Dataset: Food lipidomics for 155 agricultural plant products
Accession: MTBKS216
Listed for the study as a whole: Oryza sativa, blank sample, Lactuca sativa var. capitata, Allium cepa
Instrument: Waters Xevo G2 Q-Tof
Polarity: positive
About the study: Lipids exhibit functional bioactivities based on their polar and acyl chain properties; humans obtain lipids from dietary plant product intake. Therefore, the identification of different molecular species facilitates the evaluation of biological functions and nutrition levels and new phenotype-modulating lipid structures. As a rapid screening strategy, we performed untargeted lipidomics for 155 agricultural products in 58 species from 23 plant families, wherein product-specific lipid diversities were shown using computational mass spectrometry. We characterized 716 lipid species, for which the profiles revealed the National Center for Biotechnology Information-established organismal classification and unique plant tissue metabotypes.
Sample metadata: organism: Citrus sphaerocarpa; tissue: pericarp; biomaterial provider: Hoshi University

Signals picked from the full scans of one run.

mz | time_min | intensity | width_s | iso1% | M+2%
978.756 | 6.05 | 1.4e3 | 7 | 55 | -
824.695 | 6.05 | 9.6e2 | 5 | - | -
395.369 | 6.05 | 6.6e2 | 4 | - | -
811.675 | 6.05 | 6.0e2 | 3 | 67 | 59
796.669 | 6.05 | 5.3e2 | 3 | - | -
824.642 | 6.05 | 4.3e2 | 8 | - | -
841.674 | 6.05 | 3.8e2 | 5 | - | -
128.106 | 6.05 | 3.5e2 | 3 | - | -
575.493 | 6.05 | 3.5e2 | 5 | - | -
695.592 | 6.06 | 1.0e3 | 11 | - | -
799.636 | 6.06 | 7.5e2 | 7 | - | -
780.553 | 6.06 | 4.4e2 | 5 | - | -
770.647 | 6.06 | 4.3e2 | 8 | - | -
825.662 | 6.06 | 4.0e2 | 3 | - | -
784.577 | 6.06 | 3.6e2 | 5 | - | -
696.618 | 6.07 | 6.8e2 | 4 | - | -
797.641 | 6.07 | 6.3e2 | 5 | - | -
872.741 | 6.07 | 5.5e2 | 14 | - | -
850.617 | 6.07 | 5.4e2 | 8 | - | -
313.143 | 6.07 | 4.6e2 | 8 | - | -
1006.794 | 6.07 | 3.2e2 | 4 | - | -
785.660 | 6.08 | 4.4e2 | 4 | - | -
759.575 | 6.08 | 3.2e2 | 12 | - | -
784.644 | 6.09 | 8.1e2 | 5 | - | -
816.630 | 6.09 | 5.6e2 | 4 | - | -
907.726 | 6.09 | 3.3e2 | 8 | - | -
816.646 | 6.10 | 9.0e2 | 6 | - | -
810.634 | 6.10 | 3.4e2 | 6 | - | -
861.682 | 6.10 | 3.1e2 | 5 | - | -
170.129 | 6.11 | 6.0e2 | 4 | - | -
163.038 | 6.11 | 4.2e2 | 7 | - | -
139.123 | 6.11 | 3.7e2 | 4 | - | -
913.742 | 6.11 | 3.2e2 | 3 | - | -
573.480 | 6.12 | 3.4e2 | 8 | - | -
692.528 | 6.12 | 3.3e2 | 6 | - | -
872.703 | 6.13 | 7.4e2 | 5 | - | -
593.277 | 6.13 | 3.5e2 | 7 | - | -
873.431 | 6.13 | 3.1e2 | 5 | - | -
853.630 | 6.14 | 6.1e2 | 7 | 49 | -
716.513 | 6.14 | 5.6e2 | 5 | - | -
